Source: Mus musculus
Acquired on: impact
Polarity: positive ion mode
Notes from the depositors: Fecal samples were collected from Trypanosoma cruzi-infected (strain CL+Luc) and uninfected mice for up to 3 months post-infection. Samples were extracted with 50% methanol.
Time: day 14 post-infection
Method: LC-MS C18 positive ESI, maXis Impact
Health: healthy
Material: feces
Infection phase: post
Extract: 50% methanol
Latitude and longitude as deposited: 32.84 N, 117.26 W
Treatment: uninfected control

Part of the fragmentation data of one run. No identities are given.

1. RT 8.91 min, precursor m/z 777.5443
87.051 (207)
99.087 (319)
103.044 (270)
115.081 (419)
117.097 (999)
137.112 (131)
157.109 (256)
157.128 (300)
161.085 (127)
175.138 (924)
186.129 (336)
233.180 (579)
313.202 (222)
331.209 (234)
375.201 (185)
389.255 (557)
409.269 (154)
433.246 (260)
447.297 (512)
448.300 (153)
467.310 (150)
487.328 (125)
491.290 (291)
505.335 (509)
549.333 (294)
563.381 (312)
607.371 (227)
608.371 (160)
621.411 (204)
665.413 (232)
679.460 (275)
723.454 (434)
724.460 (156)
737.498 (180)
752.486 (184)
753.159 (136)

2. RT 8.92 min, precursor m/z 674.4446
87.050 (51)
89.066 (39)
99.086 (47)
115.081 (50)
117.096 (137)
133.091 (62)
144.083 (35)
157.128 (51)
166.096 (33)
175.138 (101)
177.116 (50)
233.180 (46)
313.205 (45)
331.208 (42)
371.243 (43)
389.252 (70)
419.251 (34)
429.284 (38)
447.298 (92)
477.287 (45)
505.337 (90)
506.312 (50)
525.291 (46)
535.331 (55)
563.378 (86)
564.351 (45)
583.330 (50)
593.384 (34)
621.420 (50)
641.371 (55)
670.960 (152)
671.461 (83)
671.957 (45)
672.428 (37)
672.740 (60)
674.445 (999)

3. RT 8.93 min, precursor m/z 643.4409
87.050 (330)
89.065 (412)
99.086 (349)
115.080 (360)
117.096 (999)
133.092 (568)
157.128 (248)
175.138 (496)
177.117 (563)
233.179 (407)
313.204 (205)
331.212 (299)
349.182 (254)
377.216 (293)
389.255 (451)
433.271 (223)
447.292 (802)
448.299 (236)
449.273 (200)
477.305 (250)
491.316 (235)
505.332 (527)
506.337 (200)
563.377 (423)
579.371 (247)
607.396 (214)
611.370 (260)
621.424 (223)
640.075 (288)
640.416 (507)
640.759 (256)
641.424 (199)

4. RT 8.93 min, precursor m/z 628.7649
87.050 (326)
89.065 (322)
99.086 (525)
115.081 (358)
117.096 (999)
133.091 (503)
175.136 (894)
177.117 (266)
233.176 (293)
255.159 (237)
313.203 (245)
363.199 (247)
389.252 (353)
391.229 (257)
407.190 (233)
419.257 (254)
447.294 (461)
463.288 (384)
505.336 (462)
521.329 (301)
563.372 (299)
579.367 (285)
621.412 (326)
623.399 (283)
625.406 (965)
625.745 (763)
626.079 (582)
626.409 (354)

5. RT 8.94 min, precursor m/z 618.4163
87.050 (83)
99.087 (165)
103.044 (94)
115.079 (88)
117.096 (358)
133.092 (122)
157.129 (88)
175.137 (172)
233.180 (146)
313.207 (136)
363.162 (138)
371.238 (65)
389.255 (288)
421.208 (106)
425.244 (63)
447.294 (310)
448.301 (95)
454.266 (97)
483.285 (70)
505.340 (147)
563.377 (152)
595.334 (91)
599.367 (73)
615.049 (72)
615.405 (999)
615.738 (950)
616.074 (538)
616.409 (368)
616.752 (79)

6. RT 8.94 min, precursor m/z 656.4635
87.051 (256)
89.066 (326)
99.085 (352)
117.097 (999)
133.091 (721)
144.083 (306)
157.126 (338)
166.095 (337)
175.138 (751)
177.114 (275)
232.134 (246)
233.179 (476)
313.202 (279)
331.215 (432)
371.242 (337)
389.253 (810)
447.296 (993)
455.274 (255)
481.265 (259)
484.294 (398)
505.333 (646)
506.334 (225)
513.318 (270)
539.306 (418)
542.339 (312)
563.380 (472)
571.358 (229)
597.348 (322)
600.385 (264)
621.420 (406)
630.415 (269)
653.058 (219)
653.413 (271)
654.087 (537)
654.422 (814)
654.761 (576)

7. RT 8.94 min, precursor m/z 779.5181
99.086 (37)
103.045 (31)
115.081 (26)
117.096 (90)
157.109 (28)
157.127 (45)
175.138 (96)
179.103 (24)
186.129 (59)
233.181 (56)
313.201 (19)
331.214 (25)
371.244 (31)
375.231 (19)
380.250 (28)
389.252 (53)
409.267 (21)
429.288 (24)
431.281 (22)
438.284 (22)
447.296 (61)
448.296 (21)
460.307 (26)
496.327 (26)
505.339 (39)
525.361 (22)
547.368 (20)
549.360 (21)
563.384 (31)
607.367 (26)
621.419 (44)
665.416 (40)
679.456 (22)
723.468 (30)
737.497 (31)
779.520 (999)

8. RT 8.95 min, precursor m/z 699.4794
81.038 (12)
89.066 (9)
99.086 (14)
115.081 (20)
117.096 (62)
133.090 (18)
157.108 (33)
157.127 (23)
175.138 (45)
186.129 (26)
215.150 (16)
233.178 (32)
255.158 (11)
313.202 (33)
331.212 (25)
371.241 (20)
389.252 (72)
390.258 (16)
429.284 (17)
445.280 (10)
447.294 (71)
448.297 (20)
503.320 (9)
505.334 (72)
506.339 (27)
563.377 (62)
564.376 (10)
621.420 (41)
622.425 (13)
674.444 (11)
677.444 (10)
679.465 (35)
680.460 (11)
696.223 (11)
696.464 (11)
699.479 (999)

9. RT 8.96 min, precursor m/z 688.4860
87.050 (149)
89.066 (121)
99.086 (266)
108.090 (129)
115.081 (324)
117.096 (999)
118.100 (131)
133.092 (286)
157.109 (199)
157.126 (373)
175.137 (632)
177.118 (131)
186.131 (188)
233.179 (267)
291.219 (133)
313.201 (185)
331.212 (257)
371.242 (144)
389.251 (517)
390.257 (168)
447.293 (621)
448.300 (130)
505.332 (589)
506.338 (140)
563.379 (426)
621.418 (226)
679.462 (356)
680.469 (121)
684.776 (145)
684.959 (156)
685.217 (142)
685.402 (216)
685.460 (142)
685.717 (135)
686.453 (476)
686.952 (506)

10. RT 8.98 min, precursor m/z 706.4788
89.066 (237)
99.086 (166)
115.081 (251)
117.097 (608)
133.091 (398)
144.081 (152)
157.128 (175)
175.137 (340)
177.116 (230)
233.177 (94)
349.181 (125)
363.205 (100)
389.244 (119)
435.255 (103)
437.239 (103)
446.293 (92)
447.289 (104)
505.330 (136)
579.375 (97)
595.369 (114)
639.396 (120)
649.104 (95)
653.410 (128)
667.428 (110)
670.458 (272)
670.964 (150)
671.460 (95)
683.425 (103)
697.437 (91)
703.454 (129)
703.790 (138)
704.126 (97)
706.469 (999)

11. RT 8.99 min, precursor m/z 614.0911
87.049 (322)
89.066 (346)
99.086 (237)
115.081 (275)
117.096 (573)
133.091 (657)
144.082 (232)
157.126 (173)
175.137 (576)
177.118 (249)
186.129 (184)
233.180 (305)
313.199 (172)
331.211 (188)
349.186 (210)
355.074 (183)
371.240 (199)
389.250 (461)
407.228 (182)
447.290 (613)
465.271 (157)
505.339 (477)
563.367 (157)
581.349 (215)
610.735 (248)
611.067 (351)
611.394 (999)
611.894 (793)
612.394 (261)

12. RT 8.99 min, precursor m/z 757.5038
87.050 (18)
99.086 (19)
115.081 (24)
117.060 (24)
117.096 (91)
157.106 (27)
157.126 (37)
175.101 (20)
175.137 (69)
186.127 (45)
233.179 (54)
255.160 (16)
313.203 (24)
331.209 (35)
371.240 (18)
389.221 (27)
389.251 (49)
447.264 (39)
447.293 (58)
448.260 (13)
467.309 (18)
496.333 (20)
505.334 (48)
506.329 (11)
563.377 (43)
564.347 (12)
621.412 (29)
679.443 (30)
680.465 (13)
697.806 (13)
728.996 (12)
737.472 (53)
737.813 (12)
738.495 (20)
754.759 (12)
757.504 (999)

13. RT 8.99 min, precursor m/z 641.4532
89.065 (150)
99.086 (155)
115.080 (91)
117.096 (408)
133.090 (111)
144.083 (101)
157.107 (79)
166.096 (95)
175.138 (271)
177.117 (80)
233.177 (109)
313.202 (96)
371.244 (111)
389.252 (229)
433.263 (103)
437.239 (132)
447.293 (282)
448.295 (80)
462.285 (104)
491.306 (104)
495.277 (92)
505.337 (244)
549.344 (94)
553.320 (101)
563.375 (225)
578.370 (83)
611.364 (148)
615.404 (153)
615.739 (145)
621.422 (98)
637.936 (125)
638.714 (80)
639.416 (999)
639.748 (919)

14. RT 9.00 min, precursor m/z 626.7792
99.085 (149)
115.080 (195)
117.096 (505)
133.091 (192)
157.126 (165)
175.137 (383)
223.067 (598)
225.049 (171)
233.179 (170)
281.053 (131)
285.013 (260)
299.066 (322)
313.203 (149)
331.210 (207)
355.074 (999)
356.074 (260)
357.067 (143)
359.028 (174)
371.104 (201)
371.240 (173)
389.254 (446)
390.256 (141)
393.211 (214)
440.270 (143)
447.295 (427)
448.297 (118)
451.256 (145)
505.336 (352)
509.299 (201)
556.357 (135)
563.382 (209)
567.336 (200)
621.420 (205)
624.741 (394)
625.071 (289)

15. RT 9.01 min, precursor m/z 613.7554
87.049 (235)
89.066 (492)
99.085 (228)
115.081 (320)
117.096 (999)
133.091 (583)
157.127 (281)
175.138 (669)
177.117 (312)
233.178 (327)
313.201 (341)
331.210 (364)
349.187 (360)
355.069 (209)
371.241 (349)
389.252 (828)
390.249 (259)
407.226 (400)
447.295 (854)
448.283 (213)
465.272 (330)
505.333 (951)
523.311 (298)
563.373 (567)
581.346 (263)
610.390 (206)
610.731 (316)
611.067 (282)
611.390 (946)
611.893 (445)

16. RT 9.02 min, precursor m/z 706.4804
87.051 (282)
89.065 (241)
99.086 (535)
115.081 (427)
117.096 (999)
133.092 (686)
144.083 (245)
157.127 (579)
166.096 (295)
175.138 (701)
177.116 (340)
233.180 (489)
349.184 (218)
389.249 (342)
393.216 (212)
405.250 (257)
447.297 (296)
463.285 (198)
477.308 (260)
491.306 (189)
505.327 (351)
549.359 (209)
563.373 (346)
595.371 (197)
609.386 (244)
611.365 (193)
637.414 (225)
648.766 (266)
649.110 (365)
649.437 (198)
670.966 (211)
683.422 (207)
699.431 (207)
703.128 (275)
703.454 (225)
704.119 (296)

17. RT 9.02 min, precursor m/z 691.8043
87.050 (176)
89.066 (382)
99.087 (341)
115.081 (311)
117.096 (999)
133.091 (635)
157.127 (266)
175.137 (810)
177.116 (385)
233.178 (323)
313.198 (182)
319.176 (191)
389.255 (418)
447.293 (399)
505.335 (349)
507.319 (205)
563.380 (257)
595.369 (156)
609.385 (164)
621.421 (245)
637.411 (176)
639.401 (180)
651.428 (167)
653.408 (194)
667.428 (168)
679.466 (159)
681.443 (190)
688.445 (283)
688.779 (542)
689.118 (457)
689.454 (349)

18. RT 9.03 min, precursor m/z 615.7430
87.050 (34)
89.066 (39)
99.085 (47)
115.081 (34)
117.096 (127)
133.090 (46)
157.109 (48)
175.138 (100)
233.178 (29)
313.201 (84)
331.211 (68)
349.186 (72)
360.217 (44)
371.243 (45)
389.252 (106)
396.245 (36)
407.230 (43)
418.257 (40)
447.292 (155)
465.274 (39)
476.298 (33)
505.333 (122)
506.339 (47)
523.315 (29)
563.379 (94)
564.381 (29)
581.346 (64)
592.383 (30)
612.391 (30)
615.742 (999)

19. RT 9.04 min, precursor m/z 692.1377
81.036 (180)
89.065 (335)
99.086 (292)
115.081 (430)
117.096 (999)
133.091 (624)
144.082 (233)
157.128 (357)
166.094 (181)
175.138 (574)
177.116 (329)
233.178 (178)
313.201 (182)
331.208 (168)
349.184 (165)
371.239 (262)
389.252 (420)
393.210 (186)
447.294 (327)
479.287 (182)
505.338 (379)
563.379 (265)
579.374 (195)
593.385 (201)
609.379 (178)
621.412 (197)
634.427 (204)
637.411 (186)
667.425 (208)
679.455 (203)
688.451 (242)
688.782 (359)
689.120 (361)
689.445 (168)

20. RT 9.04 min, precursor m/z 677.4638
87.051 (307)
89.066 (370)
99.086 (307)
115.080 (326)
117.096 (999)
133.091 (593)
144.082 (210)
157.127 (459)
175.138 (780)
177.117 (364)
233.179 (333)
377.220 (271)
391.233 (219)
393.212 (217)
403.254 (208)
432.272 (221)
435.257 (209)
461.294 (230)
505.329 (219)
521.331 (216)
551.339 (293)
563.377 (342)
579.374 (265)
593.384 (258)
609.380 (236)
619.412 (265)
623.399 (274)
639.396 (252)
651.424 (226)
667.422 (416)
674.106 (484)
674.444 (733)
674.774 (390)

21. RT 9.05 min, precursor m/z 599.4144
87.051 (197)
89.066 (281)
99.085 (321)
115.081 (263)
117.096 (788)
133.092 (489)
173.104 (191)
175.138 (545)
177.118 (212)
233.178 (400)
305.160 (204)
313.205 (380)
331.211 (400)
363.198 (366)
367.226 (197)
389.254 (689)
390.261 (210)
421.245 (215)
425.266 (280)
447.295 (999)
454.285 (268)
454.787 (180)
479.285 (270)
505.340 (630)
506.340 (235)
512.328 (196)
537.323 (285)
563.374 (366)
595.373 (532)
596.389 (422)

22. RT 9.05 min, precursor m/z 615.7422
87.050 (33)
117.096 (147)
133.092 (54)
144.083 (54)
157.127 (33)
166.094 (34)
175.138 (66)
186.130 (33)
233.178 (53)
313.201 (82)
331.211 (59)
349.188 (74)
371.241 (51)
389.251 (182)
407.225 (62)
418.256 (48)
433.274 (32)
447.294 (194)
448.293 (47)
465.266 (50)
476.298 (57)
505.334 (136)
506.338 (34)
523.313 (38)
563.373 (114)
564.374 (40)
581.351 (69)
615.741 (999)

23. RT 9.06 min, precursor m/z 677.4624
87.049 (235)
89.066 (460)
99.086 (482)
115.081 (345)
117.096 (999)
133.091 (745)
144.082 (282)
157.127 (329)
166.096 (246)
175.137 (499)
177.117 (355)
221.143 (198)
233.180 (464)
349.184 (217)
388.237 (194)
389.253 (295)
393.214 (202)
447.289 (397)
477.302 (199)
491.310 (261)
505.334 (345)
521.330 (205)
563.375 (197)
579.374 (204)
607.400 (258)
621.417 (204)
637.417 (227)
651.433 (203)
667.426 (229)
669.397 (221)
674.105 (345)
674.442 (433)

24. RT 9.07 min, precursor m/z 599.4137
89.066 (228)
99.087 (297)
115.081 (343)
117.097 (896)
133.090 (508)
157.124 (203)
175.136 (511)
177.117 (202)
233.179 (395)
305.161 (259)
313.203 (369)
331.212 (450)
363.200 (214)
367.224 (200)
371.242 (263)
389.254 (824)
396.247 (202)
421.242 (441)
425.264 (218)
429.285 (228)
447.294 (999)
454.291 (288)
479.285 (204)
505.337 (703)
506.335 (246)
512.329 (211)
537.327 (295)
563.376 (541)
595.371 (400)
596.060 (314)
596.386 (292)

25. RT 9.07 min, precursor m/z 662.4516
87.050 (183)
89.065 (312)
99.085 (323)
103.044 (227)
115.080 (362)
117.096 (683)
133.091 (638)
151.091 (181)
157.127 (282)
175.137 (596)
177.118 (460)
233.178 (212)
371.236 (201)
377.216 (185)
389.248 (288)
391.232 (240)
405.245 (240)
419.262 (193)
435.258 (208)
447.293 (270)
505.338 (200)
535.354 (199)
565.358 (206)
593.387 (206)
595.366 (222)
621.421 (206)
623.394 (199)
637.407 (213)
639.397 (223)
651.429 (276)
659.434 (999)
659.690 (258)
659.764 (615)
660.099 (535)

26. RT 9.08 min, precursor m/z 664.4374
87.050 (41)
89.066 (73)
99.085 (59)
115.080 (37)
117.097 (118)
133.090 (109)
144.084 (37)
157.126 (37)
175.136 (91)
177.116 (59)
233.177 (32)
389.252 (55)
405.250 (43)
418.257 (37)
419.265 (32)
447.292 (73)
505.334 (75)
521.324 (32)
563.373 (44)
579.373 (35)
621.413 (41)
639.395 (35)
651.432 (41)
661.418 (54)
661.750 (59)
662.091 (57)
662.404 (41)
664.439 (999)

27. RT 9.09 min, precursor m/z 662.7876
87.050 (300)
89.066 (461)
99.086 (428)
115.080 (320)
117.096 (999)
133.091 (745)
144.083 (324)
157.126 (420)
166.093 (248)
175.138 (839)
177.118 (437)
221.145 (257)
233.179 (626)
349.188 (273)
377.218 (323)
389.251 (389)
419.265 (287)
447.297 (531)
449.275 (253)
463.287 (283)
505.328 (331)
535.347 (278)
537.325 (273)
563.374 (285)
565.358 (277)
579.369 (246)
621.422 (278)
651.424 (279)
659.429 (701)
659.695 (334)
659.766 (538)
660.100 (295)

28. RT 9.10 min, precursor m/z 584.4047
81.037 (222)
99.087 (230)
115.080 (248)
117.096 (999)
133.093 (420)
175.138 (678)
186.129 (274)
313.200 (450)
319.175 (240)
331.214 (441)
371.244 (298)
377.216 (421)
389.255 (841)
390.252 (224)
403.252 (233)
429.281 (278)
432.273 (411)
447.295 (872)
448.301 (346)
461.291 (360)
461.794 (253)
505.336 (646)
551.339 (230)
563.378 (515)
581.046 (446)
581.388 (399)
582.370 (552)

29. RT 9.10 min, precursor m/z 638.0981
81.038 (63)
87.049 (214)
99.086 (71)
103.044 (67)
115.082 (127)
117.096 (272)
133.090 (72)
157.127 (105)
175.138 (288)
233.178 (99)
313.203 (78)
331.215 (112)
371.242 (97)
389.256 (165)
438.290 (71)
447.294 (220)
448.295 (64)
503.321 (67)
505.336 (174)
506.342 (73)
537.289 (79)
563.376 (155)
621.422 (142)
634.751 (666)
635.087 (999)
635.422 (563)
635.757 (207)
636.083 (94)

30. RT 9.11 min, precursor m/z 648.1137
87.050 (224)
99.087 (307)
115.081 (464)
117.096 (999)
133.090 (507)
157.127 (318)
175.138 (539)
177.118 (330)
233.177 (245)
319.179 (199)
389.250 (280)
405.249 (193)
419.263 (337)
447.297 (594)
449.275 (201)
461.287 (190)
463.288 (194)
477.306 (201)
505.337 (355)
563.379 (368)
565.354 (276)
579.368 (205)
595.375 (205)
609.381 (308)
621.422 (210)
623.395 (249)
637.416 (265)
644.756 (708)
645.095 (527)
645.423 (379)

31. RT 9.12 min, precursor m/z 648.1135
87.051 (586)
89.066 (286)
99.087 (581)
115.081 (429)
117.097 (999)
133.091 (827)
157.126 (415)
175.139 (654)
177.118 (303)
233.179 (296)
331.216 (252)
349.184 (210)
361.223 (229)
389.252 (493)
419.262 (234)
447.293 (677)
463.296 (233)
505.335 (349)
507.318 (210)
535.344 (219)
549.366 (226)
563.375 (345)
607.408 (208)
609.381 (264)
621.421 (287)
644.761 (419)
645.090 (630)
645.430 (262)

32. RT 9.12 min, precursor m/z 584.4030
99.086 (267)
115.081 (318)
117.097 (999)
133.092 (280)
157.109 (230)
157.126 (366)
175.139 (277)
233.180 (223)
313.200 (424)
319.176 (226)
331.215 (468)
389.255 (850)
390.258 (270)
403.251 (303)
429.282 (238)
432.271 (239)
435.263 (233)
447.297 (610)
461.298 (267)
490.320 (252)
493.303 (369)
505.340 (821)
551.340 (338)
563.381 (477)
577.376 (241)
581.046 (790)
581.384 (653)
581.720 (356)
582.369 (375)
582.875 (321)

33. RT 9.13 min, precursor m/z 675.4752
87.050 (88)
89.065 (67)
99.086 (96)
115.080 (66)
117.096 (328)
133.090 (145)
144.083 (82)
157.126 (106)
175.138 (265)
177.116 (102)
186.129 (71)
233.180 (136)
313.202 (105)
331.209 (103)
389.255 (199)
447.294 (237)
448.297 (68)
481.263 (93)
484.296 (80)
491.313 (70)
505.339 (184)
506.338 (68)
539.309 (95)
542.338 (84)
563.379 (127)
597.348 (106)
621.416 (90)
649.427 (145)
649.765 (138)
650.095 (84)
650.432 (79)
655.397 (125)
672.743 (91)
673.439 (819)
673.773 (999)

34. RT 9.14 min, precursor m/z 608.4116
81.037 (262)
87.049 (192)
99.087 (283)
103.045 (320)
115.080 (206)
117.096 (999)
133.092 (246)
157.127 (285)
175.138 (499)
177.115 (175)
197.121 (197)
233.178 (308)
313.205 (252)
331.211 (317)
371.242 (242)
381.225 (202)
389.255 (750)
391.194 (230)
410.242 (256)
439.264 (256)
447.296 (584)
448.298 (228)
468.283 (274)
487.324 (181)
497.305 (240)
505.337 (467)
506.342 (260)
526.323 (272)
563.373 (503)
565.321 (225)
586.059 (237)
591.053 (191)
605.398 (553)
605.730 (524)
606.069 (356)
606.391 (285)

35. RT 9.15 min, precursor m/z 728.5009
87.050 (14)
89.065 (13)
99.086 (28)
115.081 (16)
117.097 (71)
133.091 (21)
157.109 (27)
157.125 (25)
175.137 (53)
177.119 (9)
186.129 (26)
215.151 (10)
233.179 (24)
255.161 (11)
313.203 (25)
331.211 (22)
371.246 (16)
389.255 (71)
390.258 (13)
425.268 (9)
447.295 (81)
448.297 (21)
487.325 (9)
503.317 (9)
505.336 (79)
506.341 (20)
561.367 (11)
563.379 (66)
564.383 (21)
621.420 (45)
622.425 (19)
679.462 (40)
680.460 (14)
725.121 (10)
726.799 (10)
728.500 (999)

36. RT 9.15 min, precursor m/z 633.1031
87.050 (383)
89.065 (256)
99.085 (401)
115.081 (557)
117.096 (999)
133.092 (635)
157.128 (335)
175.137 (594)
177.117 (403)
233.180 (321)
331.213 (223)
361.223 (262)
389.251 (533)
419.264 (210)
433.279 (213)
447.296 (793)
449.273 (256)
477.300 (210)
505.338 (430)
563.379 (432)
579.366 (241)
621.419 (463)
630.080 (636)
630.420 (772)
630.754 (346)

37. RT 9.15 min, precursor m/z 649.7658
89.066 (37)
99.087 (44)
117.097 (112)
133.091 (45)
157.127 (52)
175.137 (87)
177.117 (33)
233.179 (42)
313.200 (38)
331.211 (38)
371.244 (42)
389.255 (106)
393.213 (56)
411.251 (32)
440.270 (37)
447.294 (131)
448.298 (31)
451.253 (28)
469.293 (41)
498.316 (33)
505.335 (106)
506.343 (31)
527.328 (36)
563.378 (84)
621.419 (47)
622.421 (29)
625.380 (42)
647.077 (30)
647.429 (29)
649.766 (999)

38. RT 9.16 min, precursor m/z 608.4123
87.051 (191)
99.086 (234)
103.045 (205)
115.081 (315)
117.098 (483)
133.091 (322)
157.129 (301)
175.138 (643)
186.128 (281)
233.180 (225)
313.202 (293)
331.216 (233)
333.158 (210)
371.244 (259)
389.254 (759)
390.257 (216)
391.198 (274)
429.283 (164)
447.299 (680)
448.298 (242)
449.241 (177)
505.338 (549)
507.280 (156)
563.375 (364)
565.318 (182)
590.724 (173)
605.404 (999)
605.736 (789)
606.071 (590)
606.407 (397)

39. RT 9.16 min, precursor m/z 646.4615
89.065 (259)
115.081 (257)
117.096 (999)
133.090 (422)
144.083 (294)
157.127 (296)
175.137 (651)
177.117 (474)
233.180 (512)
313.203 (422)
331.216 (238)
389.252 (783)
393.215 (544)
411.255 (233)
440.268 (376)
447.297 (699)
448.298 (240)
469.292 (248)
498.313 (264)
505.337 (770)
556.356 (261)
563.377 (751)
567.339 (393)
621.423 (577)
622.425 (238)
625.383 (390)
643.416 (392)
644.088 (896)
644.422 (749)
644.752 (616)

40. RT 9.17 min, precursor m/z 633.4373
87.051 (326)
99.086 (332)
115.081 (407)
117.096 (921)
133.091 (596)
157.126 (282)
175.138 (686)
177.117 (220)
233.177 (390)
313.202 (254)
331.211 (270)
349.186 (319)
371.246 (369)
389.254 (656)
407.228 (254)
429.284 (202)
438.291 (209)
447.295 (999)
476.300 (212)
491.308 (203)
505.332 (760)
523.309 (243)
563.377 (600)
581.356 (254)
607.408 (215)
621.419 (673)
622.421 (206)
630.084 (300)
630.417 (357)
631.911 (302)
